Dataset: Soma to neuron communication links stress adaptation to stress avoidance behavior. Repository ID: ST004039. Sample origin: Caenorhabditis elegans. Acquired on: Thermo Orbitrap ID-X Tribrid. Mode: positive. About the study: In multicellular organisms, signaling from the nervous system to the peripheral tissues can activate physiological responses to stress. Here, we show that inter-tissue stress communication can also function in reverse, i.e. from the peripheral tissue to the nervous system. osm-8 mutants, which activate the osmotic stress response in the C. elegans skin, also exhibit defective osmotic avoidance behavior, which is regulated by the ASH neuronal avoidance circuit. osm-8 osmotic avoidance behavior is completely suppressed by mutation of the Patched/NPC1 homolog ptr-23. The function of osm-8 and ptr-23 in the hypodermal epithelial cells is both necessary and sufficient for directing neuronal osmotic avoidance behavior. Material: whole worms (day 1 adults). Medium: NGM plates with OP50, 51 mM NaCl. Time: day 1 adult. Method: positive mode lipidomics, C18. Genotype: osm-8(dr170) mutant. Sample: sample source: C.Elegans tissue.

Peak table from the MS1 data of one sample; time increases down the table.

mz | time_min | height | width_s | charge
474.2492 | 1.38 | 1.6e5 | 12 | -
339.1413 | 1.38 | 1.5e5 | 50 | -
724.4127 | 1.38 | 1.4e5 | 11 | -
353.2314 | 1.38 | 1.3e5 | 99 | -
277.2161 | 1.38 | 1.3e5 | 75 | -
292.2270 | 1.38 | 1.3e5 | 27 | -
457.2217 | 1.38 | 1.2e5 | 8 | -
388.3057 | 1.38 | 1.1e5 | 37 | -
342.2274 | 1.38 | 1.1e5 | 47 | -
316.2481 | 1.38 | 1.1e5 | 50 | -
322.2376 | 1.38 | 9.7e4 | 12 | -
304.2997 | 1.41 | 4.8e5 | 9 | -
265.2161 | 1.41 | 4.2e5 | 35 | -
546.2697 | 1.41 | 2.1e5 | 9 | 1
628.2961 | 1.41 | 1.9e5 | 14 | -
360.1820 | 1.41 | 1.9e5 | 17 | -
266.2114 | 1.41 | 1.8e5 | 14 | -
364.1884 | 1.41 | 1.5e5 | 8 | -
426.3213 | 1.41 | 1.5e5 | 37 | -
574.3007 | 1.41 | 1.3e5 | 6 | -
314.1961 | 1.41 | 1.2e5 | 46 | -
291.2318 | 1.41 | 1.2e5 | 32 | -
283.1149 | 1.41 | 1.1e5 | 108 | -
876.4159 | 1.41 | 1.1e5 | 8 | -
262.9814 | 1.41 | 1.0e5 | 41 | -
368.3158 | 1.43 | 2.8e5 | 14 | -
322.1860 | 1.43 | 2.4e5 | 321 | -
376.1966 | 1.43 | 1.6e5 | 62 | -
518.2748 | 1.43 | 1.5e5 | 6 | -
315.1802 | 1.43 | 1.4e5 | 141 | -
674.3649 | 1.43 | 1.4e5 | 21 | -
788.3636 | 1.43 | 1.4e5 | 12 | -
832.3899 | 1.43 | 1.4e5 | 8 | -
305.2111 | 1.43 | 1.2e5 | 21 | -
323.1847 | 1.43 | 1.0e5 | 85 | -
341.2322 | 1.43 | 1.0e5 | 37 | -
307.2630 | 1.46 | 4.3e5 | 20 | 1
325.2736 | 1.46 | 3.4e5 | 43 | 1
466.2922 | 1.46 | 1.6e5 | 6 | -
422.2384 | 1.46 | 1.5e5 | 138 | -
